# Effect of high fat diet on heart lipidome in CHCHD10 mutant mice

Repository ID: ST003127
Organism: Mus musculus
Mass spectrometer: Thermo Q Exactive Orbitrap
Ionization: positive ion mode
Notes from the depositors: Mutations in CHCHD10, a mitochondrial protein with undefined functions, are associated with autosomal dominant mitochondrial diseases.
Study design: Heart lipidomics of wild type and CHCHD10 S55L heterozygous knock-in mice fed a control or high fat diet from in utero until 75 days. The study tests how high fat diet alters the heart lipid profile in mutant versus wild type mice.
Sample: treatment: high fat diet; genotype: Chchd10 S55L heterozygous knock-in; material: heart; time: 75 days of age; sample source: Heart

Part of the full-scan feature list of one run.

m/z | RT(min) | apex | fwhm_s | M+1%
608.4736 | 8.24 | 3.1e5 | 9 | 38
393.2977 | 8.24 | 2.6e5 | 22 | 23
538.3869 | 8.31 | 5.3e6 | 12 | 30
282.2791 | 8.31 | 1.0e6 | 11 | 19
510.3920 | 8.33 | 3.0e6 | 11 | 30
678.4704 | 8.33 | 1.9e6 | 13 | 39
431.3841 | 8.33 | 1.2e6 | 9 | 27
408.3082 | 8.35 | 1.5e6 | 9 | 24
560.3686 | 8.35 | 7.6e5 | 9 | 31
430.3638 | 8.35 | 4.1e5 | 9 | 23
930.4253 | 8.37 | 3.4e6 | 10 | 63
563.3489 | 8.37 | 9.8e5 | 8 | 32
541.3669 | 8.37 | 6.2e5 | 8 | 32
424.2821 | 8.37 | 5.7e5 | 10 | 29
532.3735 | 8.37 | 4.5e5 | 9 | 39
444.3311 | 8.37 | 4.3e5 | 9 | 28
929.4051 | 8.37 | 4.2e5 | 10 | -
411.3034 | 8.37 | 3.6e5 | 8 | 27
700.4523 | 8.37 | 3.1e5 | 9 | 37
907.3491 | 8.39 | 3.5e6 | 10 | 60
546.3528 | 8.39 | 2.8e6 | 8 | 26
986.4878 | 8.39 | 2.7e6 | 8 | 69
972.4723 | 8.39 | 1.6e6 | 8 | 65
923.3230 | 8.39 | 1.2e6 | 10 | 57
411.1816 | 8.39 | 6.7e5 | 10 | 22
418.2160 | 8.39 | 6.0e5 | 10 | 23
361.1669 | 8.39 | 5.9e5 | 10 | 16
958.4564 | 8.39 | 4.7e5 | 8 | 53
429.1544 | 8.39 | 4.1e5 | 10 | 23
702.4700 | 8.39 | 4.0e5 | 10 | 43
349.2111 | 8.39 | 4.0e5 | 10 | 20
343.1942 | 8.39 | 2.7e5 | 8 | 19
737.4033 | 8.39 | 2.7e5 | 8 | 50
944.4415 | 8.39 | 2.6e5 | 11 | 57
365.1850 | 8.39 | 2.6e5 | 8 | 23
846.5633 | 8.41 | 3.9e5 | 10 | 53
790.5585 | 8.43 | 4.2e5 | 12 | 53
386.3254 | 8.47 | 1.5e6 | 11 | 21
757.6479 | 8.47 | 8.1e5 | 7 | 44
773.6218 | 8.47 | 2.8e5 | 7 | 44
